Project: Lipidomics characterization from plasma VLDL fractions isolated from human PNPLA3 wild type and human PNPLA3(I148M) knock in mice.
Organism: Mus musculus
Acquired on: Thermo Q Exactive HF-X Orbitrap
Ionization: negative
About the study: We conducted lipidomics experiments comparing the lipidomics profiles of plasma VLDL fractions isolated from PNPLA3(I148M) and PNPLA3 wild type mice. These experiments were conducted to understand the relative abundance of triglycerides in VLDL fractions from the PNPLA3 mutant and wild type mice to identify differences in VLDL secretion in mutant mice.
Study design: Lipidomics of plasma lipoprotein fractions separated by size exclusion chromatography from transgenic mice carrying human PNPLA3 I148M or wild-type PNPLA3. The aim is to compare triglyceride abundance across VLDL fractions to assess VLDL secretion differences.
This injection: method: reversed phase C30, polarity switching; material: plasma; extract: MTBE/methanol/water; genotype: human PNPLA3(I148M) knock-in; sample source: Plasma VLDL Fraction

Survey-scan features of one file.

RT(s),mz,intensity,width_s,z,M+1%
994,208.073,7.4e4,12,-,-
994,455.411,6.8e4,27,-,-
994,301.527,5.8e4,10,-,-
994,228.983,6.7e4,9,-,-
995,590.898,8.8e4,12,-,-
995,325.184,8.5e4,5,-,-
995,500.907,5.8e4,16,-,-
996,343.174,5.5e4,11,-,-
996,212.988,5.1e4,10,-,-
997,802.577,8.9e4,4,-,-
997,624.859,8.8e4,94,-,-
997,248.826,8.7e4,8,-,-
997,552.943,8.0e4,39,-,-
997,315.082,7.3e4,6,-,-
997,231.049,6.4e4,5,-,-
997,241.095,5.2e4,6,-,-
998,250.160,9.9e4,31,-,-
998,1029.873,7.5e4,18,-,-
998,244.107,6.4e4,5,-,-
999,514.894,1.3e5,41,-,-
999,582.882,6.5e4,13,-,-
999,219.098,6.0e4,11,-,-
1000,230.098,7.0e4,8,-,-
1001,231.110,7.8e4,7,-,-
1002,362.876,1.6e5,18,-,-
1002,285.909,1.0e5,34,-,-
1003,288.936,8.6e4,29,-,-
1003,640.810,8.2e4,10,-,-
1004,610.843,7.4e4,15,-,-
1004,399.960,6.8e4,13,-,-
1005,403.093,1.1e5,50,-,-
1005,731.623,9.5e4,24,-,-
1005,550.945,7.9e4,17,-,-
1005,208.073,5.3e4,5,-,-
1006,413.091,8.5e4,11,-,-
1007,528.470,8.0e4,9,-,-
1007,497.459,6.7e4,49,-,-
1007,534.931,6.4e4,12,-,-
1007,551.542,6.2e4,5,-,-
1008,540.858,9.8e4,117,-,-
1008,230.042,8.5e4,24,-,-
1008,514.922,5.9e4,11,-,-
1009,232.932,1.5e5,11,-,-
1009,466.945,5.2e4,8,-,-
1009,804.592,1.5e5,5,-,-
1010,250.160,8.4e4,8,-,-
1010,642.807,7.9e4,14,-,-
1010,247.795,7.2e4,6,-,-
1011,248.730,1.6e5,42,-,-
1011,248.830,1.0e5,28,-,-
1011,239.903,8.1e4,18,-,-
1011,227.028,6.8e4,18,-,-
1011,743.596,6.4e4,5,-,-
1012,208.073,9.9e4,17,-,-
1013,358.899,1.5e5,15,-,-
1013,468.451,8.9e4,27,-,-
1013,439.889,6.8e4,12,-,-
1014,560.876,1.6e5,7,-,-
1014,920.954,7.5e4,7,-,-
1014,562.875,6.5e4,7,-,-
1015,238.008,9.3e4,19,-,-
1015,484.955,6.8e4,13,-,-
1015,249.221,5.4e4,9,-,-
1016,758.943,6.8e4,9,-,-
1016,292.090,6.9e4,13,-,-
1017,355.087,9.4e4,81,-,-
1017,396.892,8.2e4,9,-,-
1018,690.956,9.5e4,11,-,-
1019,925.664,1.4e5,10,1,49
1019,414.125,9.6e4,11,-,-
1019,249.116,7.4e4,3,-,-
1019,342.053,6.7e4,6,-,-
1019,586.839,5.5e4,7,-,-
1020,225.897,1.5e5,10,-,-
1020,285.909,9.8e4,32,-,-
1020,317.966,8.5e4,20,-,-
1020,203.060,6.7e4,19,-,-
1020,235.919,5.9e4,8,-,-
1021,224.965,1.5e5,46,-,-
1021,287.070,9.6e4,41,-,-
1022,793.630,6.9e4,15,-,-
1022,472.936,5.2e4,8,-,-
1023,719.587,9.9e4,39,-,-
1023,455.411,9.2e4,18,-,-
1023,770.962,9.8e4,31,-,-
1024,693.653,1.2e5,10,-,-
1024,652.829,1.0e5,72,-,-
1024,358.087,8.4e4,28,-,-
1024,1029.878,6.8e4,7,-,-
1025,248.950,2.0e5,5,-,-
1025,604.852,1.6e5,27,-,-
1025,262.990,9.6e4,19,-,-
1025,582.909,8.5e4,15,-,-
1025,230.098,8.3e4,81,-,-
1026,703.593,1.0e5,5,-,-
1026,731.621,9.7e4,13,-,-
1026,349.876,6.4e4,5,-,-
1027,780.593,1.0e5,6,-,-
1027,467.948,6.5e4,5,-,-
1027,301.526,6.3e4,13,-,-
